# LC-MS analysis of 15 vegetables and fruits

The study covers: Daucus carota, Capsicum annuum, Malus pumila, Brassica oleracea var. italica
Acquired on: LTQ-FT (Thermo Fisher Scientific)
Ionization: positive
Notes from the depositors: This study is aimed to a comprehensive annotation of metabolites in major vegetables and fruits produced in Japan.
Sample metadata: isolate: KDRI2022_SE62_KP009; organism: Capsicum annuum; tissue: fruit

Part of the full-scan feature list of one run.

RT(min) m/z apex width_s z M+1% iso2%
33.51 374.229 4.5e4 28 - - -
33.51 302.207 2.7e4 28 - - -
33.60 599.161 9.3e4 28 - - -
33.60 237.123 7.8e4 22 - - -
33.60 581.150 2.1e4 22 - - -
33.69 262.119 4.7e4 22 - - -
33.69 213.074 4.1e4 22 - - -
33.78 323.100 8.1e4 15 - - -
33.78 348.129 5.0e4 24 - - -
33.78 535.287 3.9e4 18 2 67 -
33.86 625.262 5.5e4 23 - - -
33.86 330.202 2.8e4 17 - - -
33.86 719.356 2.6e4 18 - - -
33.86 454.175 1.9e4 42 - - -
33.93 673.338 5.3e4 17 - - -
33.93 276.134 3.0e4 17 - - -
33.93 286.176 2.6e4 27 - - -
33.93 611.205 2.3e4 31 - - -
33.93 358.197 2.0e4 17 - - -
34.00 281.113 1.6e5 22 1 13 -
34.00 295.128 1.3e5 27 - - -
34.00 444.245 3.1e4 22 - - -
34.00 316.187 2.4e4 35 - - -
34.00 839.161 2.3e4 58 - - -
34.00 959.665 2.0e4 31 - - -
34.06 409.187 1.5e5 18 - - -
34.06 346.233 1.4e5 18 - - -
34.06 597.408 1.1e5 14 - - -
34.06 647.210 8.6e4 22 - - -
34.06 246.123 8.4e4 23 - - -
34.06 747.086 5.3e4 31 - - -
34.06 748.641 4.4e4 46 - - -
34.06 703.290 3.8e4 18 - - -
34.06 217.155 3.5e4 18 - - -
34.06 967.419 3.5e4 27 - - -
34.06 749.423 1.6e4 27 - - -
34.06 751.773 1.6e4 179 - - -
34.14 263.142 1.2e5 23 - - -
34.14 299.207 1.2e5 19 - - -
34.14 962.243 4.0e4 36 - - -
34.14 610.566 3.6e4 108 - - -
34.14 615.793 3.1e4 42 - - -
34.14 613.690 2.4e4 131 - - -
34.14 567.254 2.3e4 19 - - -
34.23 382.161 3.3e4 20 - - -
34.31 499.768 8.4e4 20 2 60 -
34.31 998.533 8.3e4 30 - - -
34.31 306.106 4.5e4 34 - - -
34.37 306.137 1.5e4 20 - - -
34.37 1124.099 1.2e4 25 - - -
34.47 462.233 1.2e5 20 - - -
34.47 283.175 8.1e4 25 - - -
34.47 626.228 6.1e4 20 - - -
34.47 427.196 6.0e4 20 - - -
34.47 445.207 4.1e4 20 - - -
34.47 690.785 3.1e4 16 - - -
34.56 740.381 1.5e5 21 1 36 -
34.56 612.108 1.2e5 26 - - -
34.56 532.149 5.6e4 30 - - -
34.56 328.234 5.6e4 21 - - -
34.64 469.229 5.3e4 21 - - -
34.64 381.150 3.1e4 26 - - -
34.64 1127.624 1.2e4 87 - - -
34.72 629.315 5.4e4 21 - - -
34.72 332.218 1.8e4 21 - - -
34.81 323.160 1.5e4 33 - - -
34.81 431.214 1.2e4 27 - - -
34.91 541.298 1.1e5 30 - - -
34.91 391.161 3.4e4 27 - - -
34.91 204.086 2.4e4 41 - - -
35.01 380.191 7.8e4 25 - - -
35.01 456.281 6.9e4 18 - - -
35.01 366.212 5.3e4 25 - - -
35.01 287.221 1.1e4 104 - - -
35.22 436.163 2.1e4 29 - - -
35.22 839.151 1.3e4 36 - - -
35.32 579.083 7.2e4 51 1 26 -
35.32 319.151 7.0e4 29 - - -
35.32 321.111 4.0e4 24 - - -
35.32 467.213 3.4e4 22 - - -
35.32 481.119 1.8e4 33 - - -
35.41 388.117 1.2e5 22 - - -
35.41 263.142 3.6e4 16 - - -
35.41 845.082 2.9e4 35 - - -
35.41 444.224 2.4e4 22 - - -
35.49 458.261 6.0e4 27 - - -
35.49 322.131 5.9e4 33 - - -
35.49 506.188 4.5e4 22 - - -
35.49 532.151 4.1e4 28 - - -
35.49 450.198 2.2e4 67 - - -
35.58 528.170 2.6e4 21 - - -
35.58 308.152 2.5e4 21 - - -
35.58 545.195 1.5e4 33 - - -
35.68 381.151 3.5e4 27 - - -
35.77 495.766 1.4e5 16 2 50 -
35.77 360.128 8.2e4 26 - - -
35.77 292.129 7.0e4 22 - - -
35.77 673.220 4.0e4 72 - - -
35.77 614.738 3.1e4 63 - - -
35.77 612.644 3.0e4 106 - - -
35.77 407.238 2.4e4 26 - - -
35.77 345.213 2.2e4 29 - - -
35.77 332.218 2.1e4 26 - - -
35.86 295.128 4.0e4 18 - - -
35.86 446.170 2.6e4 29 - - -
35.86 377.716 1.9e4 18 - - -
35.86 347.169 1.2e4 22 - - -
35.95 370.170 8.8e4 17 - - -
35.95 773.214 8.7e4 12 - - -
35.95 398.202 8.2e4 18 - - -
35.95 440.148 6.9e4 18 - - -
35.95 583.165 6.8e4 18 - - -
35.95 457.111 3.8e4 27 - - -
35.95 346.197 3.8e4 39 - - -
35.95 613.573 2.2e4 17 - - -
35.95 306.137 1.6e4 22 - - -
36.01 245.186 1.3e5 17 - - -
36.01 399.165 6.4e4 17 - - -
36.01 434.203 3.9e4 17 - - -
36.06 466.174 4.7e4 16 - - -
36.06 444.206 1.3e4 17 - - -
36.14 304.121 1.2e5 33 1 14 -
36.14 318.202 4.3e4 21 - - -
36.14 587.280 2.2e4 24 - - -
36.14 509.284 1.9e4 21 - - -
36.14 297.133 1.5e4 50 - - -
36.22 743.202 1.1e5 21 - - -
36.22 161.107 9.9e4 25 - - -
36.22 144.081 5.2e4 25 - - -
36.22 675.749 4.6e4 218 - - -
36.22 525.280 2.3e4 24 - - -
36.30 327.201 1.3e5 21 - - -
36.30 372.259 9.4e4 21 - - -
36.30 344.227 7.8e4 21 - - -
36.30 601.277 4.1e4 25 - - -
36.30 671.963 2.5e4 25 - - -
36.41 439.241 8.5e4 15 - - -
36.41 488.212 7.1e4 15 - - -
36.41 203.114 4.1e4 29 - - -
36.41 839.166 1.6e4 156 - - -
36.41 416.249 1.4e4 20 - - -
36.48 487.207 1.2e5 20 - - -
36.48 263.140 5.6e4 40 - - -
36.48 436.163 3.3e4 40 - - -
36.48 620.338 2.5e4 19 - - -
36.48 670.712 2.0e4 101 - - -
36.55 589.240 4.0e4 19 - - -
36.55 365.063 3.9e4 24 - - -
36.55 284.111 3.3e4 35 - - -
36.55 377.184 2.6e4 25 - - -
36.63 448.254 6.9e4 25 - - -
36.63 350.171 6.9e4 20 - - -
36.63 288.192 3.3e4 20 - - -
36.63 372.165 2.7e4 24 - - -
36.63 1124.108 1.4e4 24 - - -
36.72 611.341 1.1e5 21 - - -
36.72 359.228 9.9e4 21 - - -
36.72 865.057 9.8e4 16 - - -
36.72 464.170 8.8e4 21 - - -
36.72 449.106 3.4e4 26 - - -
36.81 467.118 9.3e4 26 1 20 -
36.81 295.165 6.4e4 21 - - -
36.81 470.297 5.4e4 30 - - -
36.90 304.121 1.0e5 25 - - -
36.90 836.391 8.7e4 15 - - -
36.90 742.343 4.1e4 20 - - -
36.90 747.089 3.3e4 255 - - -
36.90 294.263 1.1e4 107 - - -
36.98 1024.657 1.6e5 20 - - -
36.98 732.051 1.0e5 14 - - -
36.98 731.905 8.3e4 14 - - -
36.98 334.140 4.5e4 20 - - -
36.98 1120.602 1.4e4 52 - - -
36.98 460.733 1.2e4 39 - - -
37.06 593.365 4.3e4 23 - - -
37.06 614.738 4.0e4 467 - - -
37.06 843.096 2.8e4 30 - - -
37.06 448.164 2.2e4 39 - - -
37.06 959.677 1.9e4 273 - - -
37.14 767.380 1.2e5 18 - - -
37.14 328.223 1.0e5 23 1 13 -
37.14 577.298 7.7e4 44 1 30 -
37.14 336.191 6.8e4 18 - - -
37.14 346.197 6.2e4 23 - - -
37.14 545.183 3.5e4 44 - - -
37.14 568.263 3.3e4 13 - - -
37.14 307.092 3.1e4 23 - - -
37.14 361.143 2.8e4 28 - - -
37.14 366.213 2.4e4 58 - - -
37.14 320.124 2.3e4 18 - - -
37.14 320.160 1.6e4 18 - - -
37.20 647.339 4.3e4 18 - - -
37.20 516.239 2.3e4 24 - - -
37.27 545.271 1.6e5 15 - - -
37.27 801.397 1.6e5 19 - - -
37.27 217.154 1.4e5 19 - - -
37.27 297.126 9.9e4 19 - - -
37.27 751.773 1.3e4 29 - - -
37.36 458.716 1.4e5 16 - - -
37.36 407.238 5.2e4 26 - - -
37.36 334.176 1.2e4 19 - - -
37.46 697.160 1.0e5 17 - - -
37.54 599.339 1.0e5 15 - - -
37.54 325.128 3.8e4 19 - - -
37.54 561.164 3.3e4 26 - - -
37.54 383.110 1.1e4 35 - - -
37.64 985.466 1.6e5 14 2 107 -
37.64 651.299 1.0e5 14 - - -
37.64 384.165 4.1e4 19 - - -
37.64 444.259 2.0e4 24 - - -
37.64 846.061 1.1e4 69 - - -
37.71 396.213 1.4e5 19 - - -
37.71 304.121 1.2e5 19 - - -
37.71 436.163 6.8e4 19 - - -
37.71 352.186 6.3e4 19 - - -
37.71 346.168 6.3e4 19 1 22 -
37.71 390.212 5.6e4 34 - - -
37.71 1046.477 4.3e4 30 3 209 -
37.71 378.166 2.5e4 23 - - -
37.71 528.172 2.3e4 17 - - -
37.78 371.227 1.4e5 13 - - -
37.78 388.254 1.3e5 17 - - -
37.78 416.285 9.2e4 17 - - -
37.86 834.414 5.4e4 21 - - -
37.86 277.158 4.4e4 16 - - -
37.86 555.786 2.9e4 15 - - -
37.86 967.423 1.9e4 72 - - -
37.86 1382.121 1.4e4 31 - - -
37.92 675.319 1.2e5 15 1 35 -
37.92 236.131 1.2e5 19 - - -
37.92 698.382 1.1e5 15 - - -
37.92 884.745 1.0e5 11 - - -
37.92 615.786 1.7e4 19 - - -
37.98 760.341 1.5e5 14 1 32 -
37.98 927.505 9.8e4 14 - - -
37.98 625.176 9.1e4 18 - - -
37.98 201.112 7.7e4 14 - - -
37.98 570.275 5.9e4 25 1 30 -
37.98 464.255 5.4e4 11 - - -
37.98 416.181 3.4e4 14 - - -
37.98 758.331 2.2e4 14 - - -
37.98 496.128 1.4e4 14 - - -
38.04 530.216 3.0e4 17 - - -
38.04 379.196 2.7e4 13 - - -
38.04 330.238 2.2e4 13 - - -
38.04 291.126 1.7e4 14 - - -
38.10 363.165 1.2e5 20 1 22 -
38.10 540.229 1.0e5 24 - - -
38.10 309.133 6.2e4 17 - - -
38.10 325.128 4.8e4 20 - - -
38.10 345.155 4.5e4 24 - - -
38.10 361.149 3.8e4 17 - - -
38.10 384.165 3.6e4 20 - - -
38.10 343.139 2.8e4 20 - - -
38.10 426.132 2.7e4 17 - - -
38.10 234.116 1.1e4 13 - - -
38.16 322.132 4.7e4 17 - - -
38.16 972.372 1.7e4 17 - - -
38.16 327.142 1.5e4 29 - - -
38.16 480.151 1.2e4 24 - - -
38.20 697.160 5.5e4 14 - - -
38.20 681.285 5.0e4 14 - - -
38.20 528.303 2.6e4 14 - - -
38.20 577.318 2.1e4 15 - - -
38.20 441.223 1.9e4 14 - - -
38.26 842.382 1.2e5 15 1 44 -
38.26 410.192 4.1e4 15 - - -
38.32 342.239 1.5e4 22 - - -
38.41 306.119 2.0e4 33 - - -
38.49 236.131 1.4e5 20 - - -
38.49 758.392 1.2e5 20 - - -
38.49 329.149 1.1e5 20 - - -
38.49 679.365 6.5e4 25 - - -
38.49 392.218 6.1e4 20 - - -
38.49 784.304 4.1e4 20 - - -
38.49 748.641 2.9e4 44 - - -
38.49 324.130 2.6e4 20 - - -
38.49 964.827 2.4e4 89 - - -
38.49 674.482 2.2e4 77 - - -
38.49 450.182 2.2e4 44 - - -
38.49 615.793 1.8e4 162 - - -
38.49 562.071 1.3e4 50 - - -
38.57 769.397 1.0e5 21 - - -
38.57 534.248 6.2e4 26 - - -
38.57 673.220 4.2e4 428 - - -
38.57 452.213 3.4e4 21 - - -
38.57 760.337 2.9e4 21 - - -
38.66 363.165 1.2e5 20 - - -
38.66 309.133 6.2e4 20 - - -
38.66 304.165 4.8e4 20 - - -
38.66 406.244 2.4e4 30 - - -
38.66 380.180 2.2e4 19 - - -
38.66 562.951 1.6e4 214 - - -
38.76 842.380 4.1e4 28 - - -
38.76 359.229 2.9e4 43 - - -
38.82 507.207 1.1e5 32 1 21 -
38.82 864.333 1.0e5 23 - - -
38.82 960.353 1.0e5 13 1 57 -
38.82 489.196 9.7e4 32 1 25 -
38.82 839.427 6.1e4 17 - - -
38.82 793.446 3.5e4 16 - - -
38.82 471.186 2.4e4 37 - - -
38.82 336.093 2.1e4 27 - - -
38.82 453.175 1.7e4 23 - - -
38.88 671.742 9.8e4 16 - - -
38.88 671.540 9.3e4 16 - - -
38.88 465.198 7.8e4 16 - - -
38.88 671.339 5.6e4 16 - - -
38.88 839.176 5.3e4 16 - - -
38.88 340.160 2.8e4 21 - - -
38.95 260.095 7.4e4 17 - - -
38.95 302.207 4.3e4 14 - - -
38.95 496.130 2.1e4 28 - - -
38.95 325.211 1.3e4 62 - - -
38.95 697.154 1.2e4 27 - - -
39.03 373.128 3.5e4 19 - - -
39.11 667.150 1.4e5 20 - - -
39.11 404.228 1.2e5 25 1 25 -
39.11 304.165 1.0e5 25 - - -
39.11 415.253 9.6e4 20 - - -
39.11 460.310 7.6e4 20 - - -
39.11 189.127 5.4e4 20 - - -
39.11 374.145 5.2e4 25 - - -
39.11 195.065 3.7e4 25 - - -
39.11 466.174 2.3e4 20 - - -
39.19 225.076 1.2e5 25 - - -
39.19 336.147 9.7e4 20 - - -
39.19 532.234 8.4e4 20 - - -
39.19 404.155 8.0e4 29 - - -
39.19 342.238 7.9e4 25 - - -
39.19 671.963 2.8e4 142 - - -
39.28 460.217 8.1e4 20 - - -
39.28 207.138 6.5e4 34 - - -
39.28 463.254 5.4e4 34 1 29 -
39.28 425.157 4.8e4 20 - - -
39.28 225.148 4.6e4 29 - - -
39.28 369.191 4.2e4 24 - - -
39.28 549.253 3.7e4 20 - - -
39.28 409.183 2.5e4 34 - - -
39.28 847.063 1.6e4 136 - - -
39.36 368.160 5.2e4 15 - - -
39.36 332.218 2.9e4 15 - - -
39.36 670.713 1.4e4 47 - - -
39.36 254.103 1.1e4 64 - - -
39.43 595.165 1.5e5 19 1 31 -
39.43 434.274 3.9e4 34 - - -
39.43 392.215 1.2e4 19 - - -
39.43 432.188 1.2e4 34 - - -
39.52 420.179 9.7e4 32 - - -
39.52 650.244 6.9e4 19 - - -
39.52 449.107 6.4e4 24 1 21 -
39.52 236.131 6.0e4 18 - - -
39.52 555.267 2.9e4 19 - - -
39.60 441.223 4.6e4 18 - - -
39.60 268.064 2.1e4 27 - - -
39.60 570.218 1.5e4 54 - - -
39.68 480.150 5.3e4 22 - - -
39.68 360.212 5.1e4 17 - - -
39.68 535.181 3.2e4 17 - - -
39.68 249.048 2.1e4 22 - - -
39.74 340.124 7.3e4 27 - - -
39.74 306.137 3.3e4 13 - - -
39.81 572.772 8.3e4 15 - - -
39.81 302.105 6.2e4 18 - - -
39.81 419.170 4.7e4 18 - - -
39.81 637.189 4.7e4 23 - - -
39.81 316.223 1.6e4 24 - - -
39.81 670.704 1.1e4 33 - - -
39.89 302.207 8.5e4 19 - - -
39.89 595.165 8.2e4 24 - - -
39.89 357.118 3.3e4 19 - - -
39.89 959.678 1.2e4 49 - - -
39.98 387.128 5.4e4 23 - - -
39.98 426.179 2.3e4 23 - - -
39.98 369.118 1.5e4 15 - - -
40.05 308.149 9.8e4 13 - - -
40.05 225.148 1.8e4 27 - - -
40.14 912.427 9.6e4 27 1 42 22
40.14 620.327 6.5e4 16 - - -
40.14 432.259 3.0e4 18 - - -
40.14 466.173 2.6e4 21 - - -
40.14 281.175 1.4e4 17 - - -
40.20 333.191 5.5e4 17 - - -
40.20 381.230 5.5e4 12 - - -
40.20 354.146 1.6e4 22 - - -
40.26 888.637 1.6e5 13 - - -
40.26 888.237 1.3e5 13 - - -
40.26 339.118 1.2e5 22 - - -
40.26 476.306 9.7e4 17 - - -
40.26 888.836 8.6e4 13 - - -
40.26 389.155 7.7e4 22 - - -
40.26 888.038 5.7e4 13 - - -
40.26 504.337 5.5e4 17 - - -
40.26 459.280 5.4e4 17 - - -
40.26 362.207 4.9e4 22 - - -
40.26 368.160 4.3e4 19 - - -
40.26 677.020 4.2e4 51 - - -
40.26 364.197 3.8e4 28 - - -
40.26 392.228 3.4e4 32 - - -
40.26 346.233 2.9e4 28 - - -
